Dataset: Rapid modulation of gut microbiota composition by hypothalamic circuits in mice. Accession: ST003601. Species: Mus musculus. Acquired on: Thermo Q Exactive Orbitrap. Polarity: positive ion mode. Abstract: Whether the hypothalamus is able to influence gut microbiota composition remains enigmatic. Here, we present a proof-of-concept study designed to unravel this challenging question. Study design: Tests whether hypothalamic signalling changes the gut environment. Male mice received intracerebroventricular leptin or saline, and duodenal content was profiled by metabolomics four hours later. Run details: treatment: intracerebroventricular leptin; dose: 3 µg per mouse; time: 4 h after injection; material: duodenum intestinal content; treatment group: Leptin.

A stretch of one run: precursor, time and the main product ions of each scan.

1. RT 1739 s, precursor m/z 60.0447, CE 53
small (up to 15%): 51.0793 | large (over 50%): 60.0447

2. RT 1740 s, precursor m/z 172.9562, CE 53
small (up to 15%): 56.0501 69.0701 | medium (15 to 50%): 132.1020 | large (over 50%): 86.0965

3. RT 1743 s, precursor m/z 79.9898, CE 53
large (over 50%): 50.2113 53.0025 53.0262 54.2044

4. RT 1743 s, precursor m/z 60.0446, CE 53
large (over 50%): 54.1450 54.2475

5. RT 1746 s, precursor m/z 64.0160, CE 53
medium (15 to 50%): 51.4971 | large (over 50%): 64.0183

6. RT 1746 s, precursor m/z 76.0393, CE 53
medium (15 to 50%): 59.1938 63.9196 66.6080 72.6940 | large (over 50%): 58.0654

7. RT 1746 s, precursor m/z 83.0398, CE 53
small (up to 15%): 76.0089 | medium (15 to 50%): 61.0287 74.0602 | large (over 50%): 74.0965

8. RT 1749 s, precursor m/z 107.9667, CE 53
large (over 50%): 50.9474 62.9997 82.9974

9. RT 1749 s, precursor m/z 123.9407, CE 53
medium (15 to 50%): 59.0678 87.9433 | large (over 50%): 77.0912 92.0043

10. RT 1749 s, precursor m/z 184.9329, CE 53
large (over 50%): 59.8977 92.0001 92.0050 157.9141

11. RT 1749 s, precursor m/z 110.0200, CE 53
large (over 50%): 69.0447 99.1170

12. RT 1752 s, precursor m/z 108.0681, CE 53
medium (15 to 50%): 86.8833 101.0554 | large (over 50%): 62.9999 92.0032 101.0623

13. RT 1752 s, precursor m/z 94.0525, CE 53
large (over 50%): 52.0185 67.0419 84.9225 94.0530

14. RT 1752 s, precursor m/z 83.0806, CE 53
large (over 50%): 52.9019 56.0166 57.9003 59.0619 63.9930 64.9947 65.9204 70.8763 72.9552 74.0676 79.9970

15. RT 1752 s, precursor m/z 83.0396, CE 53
large (over 50%): 59.3267 81.2790

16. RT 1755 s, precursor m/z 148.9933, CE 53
large (over 50%): 66.4758 66.9753 69.5243 70.3727 82.9668 99.3312 123.0829

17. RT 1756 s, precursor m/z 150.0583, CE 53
medium (15 to 50%): 94.9708 104.0529 133.0317 | large (over 50%): 56.0498 61.0109 92.0005 92.0064

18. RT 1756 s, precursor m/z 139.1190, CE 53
medium (15 to 50%): 60.8963 93.0450 121.0404 | large (over 50%): 92.1104

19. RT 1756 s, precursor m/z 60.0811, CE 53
medium (15 to 50%): 60.0447 | large (over 50%): 60.0811

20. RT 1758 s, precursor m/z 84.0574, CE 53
medium (15 to 50%): 54.9150 | large (over 50%): 53.0027 56.0499

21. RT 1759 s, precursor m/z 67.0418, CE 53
large (over 50%): 63.9171

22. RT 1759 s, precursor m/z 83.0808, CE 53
large (over 50%): 52.0833 53.9977 63.9385 65.9551

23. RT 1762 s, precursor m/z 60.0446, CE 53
medium (15 to 50%): 60.0447 | large (over 50%): 60.0811

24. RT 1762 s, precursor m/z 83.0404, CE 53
large (over 50%): 60.3708 61.9068

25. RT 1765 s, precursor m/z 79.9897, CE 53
large (over 50%): 61.6795 65.9407

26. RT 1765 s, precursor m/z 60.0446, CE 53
large (over 50%): 54.0920 55.6385

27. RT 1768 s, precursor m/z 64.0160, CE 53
large (over 50%): 54.2323 61.4655 61.9358 64.0184

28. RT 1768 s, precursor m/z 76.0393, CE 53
large (over 50%): 57.9570 58.0654 70.1821

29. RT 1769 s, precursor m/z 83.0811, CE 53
medium (15 to 50%): 59.0495 74.0601 | large (over 50%): 74.0965

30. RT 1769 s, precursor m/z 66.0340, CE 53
small (up to 15%): 58.3114 58.5914 61.1186 61.1391 | large (over 50%): 66.0341

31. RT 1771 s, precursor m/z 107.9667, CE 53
large (over 50%): 62.9998 95.9005

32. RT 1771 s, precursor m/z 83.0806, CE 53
large (over 50%): 51.2627 58.5087 58.6741 67.8212 69.0371 74.0965

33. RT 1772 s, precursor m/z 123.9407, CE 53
large (over 50%): 77.0914

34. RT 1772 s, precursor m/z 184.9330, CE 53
large (over 50%): 58.4272 71.5289 91.9243 92.0050 96.2095 145.9791

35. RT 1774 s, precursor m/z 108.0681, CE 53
medium (15 to 50%): 64.9047 105.0119 | large (over 50%): 67.0420 92.0046

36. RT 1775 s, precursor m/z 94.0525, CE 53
large (over 50%): 52.0186 58.3235 59.0998 68.4781 76.3420 81.3393

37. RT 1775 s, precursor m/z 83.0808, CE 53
large (over 50%): 51.8647 53.7763 60.1209 65.3445 66.0188 74.1821

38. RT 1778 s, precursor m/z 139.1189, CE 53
medium (15 to 50%): 86.8677 88.0970 100.0957 | large (over 50%): 92.0017 92.1103 93.0449 121.0393

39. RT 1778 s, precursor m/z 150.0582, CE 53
medium (15 to 50%): 92.0036 104.0532 133.0324 | large (over 50%): 56.0500 61.0111

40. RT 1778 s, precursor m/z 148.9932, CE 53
large (over 50%): 57.8519 68.4342 70.0862 77.5877 82.9192 88.8352 108.6972 115.4723 146.4553

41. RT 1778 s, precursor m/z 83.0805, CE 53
large (over 50%): 58.3742 62.3800

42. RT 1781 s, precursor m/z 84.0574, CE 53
large (over 50%): 56.0497 62.9510 65.0847

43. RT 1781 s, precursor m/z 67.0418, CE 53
large (over 50%): 56.8655

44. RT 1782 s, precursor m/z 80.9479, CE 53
medium (15 to 50%): 53.9978 | large (over 50%): 54.0342

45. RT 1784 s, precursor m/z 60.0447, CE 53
medium (15 to 50%): 60.0447 | large (over 50%): 60.0811

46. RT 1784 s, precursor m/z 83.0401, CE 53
large (over 50%): 50.6668 54.8198 64.7012

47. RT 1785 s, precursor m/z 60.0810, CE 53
small (up to 15%): 54.0306 | large (over 50%): 60.0811

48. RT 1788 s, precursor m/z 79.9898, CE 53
large (over 50%): 50.0138 62.7361 63.7334

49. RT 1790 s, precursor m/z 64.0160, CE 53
large (over 50%): 55.9148 57.2252 64.0185

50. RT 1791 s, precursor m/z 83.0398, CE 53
large (over 50%): 64.9901 73.9247 74.0965

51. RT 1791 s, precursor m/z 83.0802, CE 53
medium (15 to 50%): 51.2005 51.6789 53.2926 56.8825 66.7219 67.7853 | large (over 50%): 74.0965

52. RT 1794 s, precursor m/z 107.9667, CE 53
medium (15 to 50%): 65.9891 67.0416 69.0033 92.0011 | large (over 50%): 62.9998

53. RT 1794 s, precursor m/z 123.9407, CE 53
medium (15 to 50%): 51.9195 59.0681 71.0445 92.0027 | large (over 50%): 77.0915 82.9453

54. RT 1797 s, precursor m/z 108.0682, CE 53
medium (15 to 50%): 50.7763 95.3564 | large (over 50%): 62.9999

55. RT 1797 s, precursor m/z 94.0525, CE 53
medium (15 to 50%): 56.9628 | large (over 50%): 52.0187 92.0026 94.0527

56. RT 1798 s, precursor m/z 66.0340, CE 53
small (up to 15%): 60.0709 | large (over 50%): 66.0340

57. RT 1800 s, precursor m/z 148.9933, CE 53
large (over 50%): 85.0766 111.9068 115.2476

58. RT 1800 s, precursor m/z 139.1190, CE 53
medium (15 to 50%): 80.0094 93.0451 109.9933 | large (over 50%): 92.1103 98.0605 121.0396

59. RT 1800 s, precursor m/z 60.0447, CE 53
large (over 50%): 58.8523

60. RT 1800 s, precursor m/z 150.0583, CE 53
medium (15 to 50%): 138.9258 145.0054 | large (over 50%): 56.0499 61.0111 92.0019

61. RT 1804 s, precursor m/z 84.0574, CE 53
large (over 50%): 54.0575 56.0499 60.9013

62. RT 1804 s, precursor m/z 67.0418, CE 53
large (over 50%): 52.2648 58.4531

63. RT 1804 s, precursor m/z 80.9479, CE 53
medium (15 to 50%): 53.9979 | large (over 50%): 54.0342

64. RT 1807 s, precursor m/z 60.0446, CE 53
small (up to 15%): 60.0447 | large (over 50%): 60.0811

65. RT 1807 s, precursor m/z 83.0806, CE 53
large (over 50%): 80.7456

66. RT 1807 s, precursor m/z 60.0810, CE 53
small (up to 15%): 60.0447 | large (over 50%): 60.0811

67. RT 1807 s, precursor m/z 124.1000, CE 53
medium (15 to 50%): 115.1446 | large (over 50%): 77.0913

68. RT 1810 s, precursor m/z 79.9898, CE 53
large (over 50%): 52.4057 53.3141 68.0355

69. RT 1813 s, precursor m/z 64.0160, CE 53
medium (15 to 50%): 55.1741 57.9004 58.7231 62.0271 | large (over 50%): 64.0184

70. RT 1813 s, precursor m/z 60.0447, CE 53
large (over 50%): 51.3342 54.2139

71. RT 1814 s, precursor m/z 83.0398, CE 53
large (over 50%): 74.0963 80.9639

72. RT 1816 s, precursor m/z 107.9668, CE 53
large (over 50%): 62.9999 104.9425

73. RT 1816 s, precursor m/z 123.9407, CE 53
medium (15 to 50%): 53.9997 55.9448 59.0678 83.0605 92.0020 | large (over 50%): 77.0912

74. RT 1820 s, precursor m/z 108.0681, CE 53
large (over 50%): 52.4536 61.4754 66.5582 69.9130 81.6900 99.1777
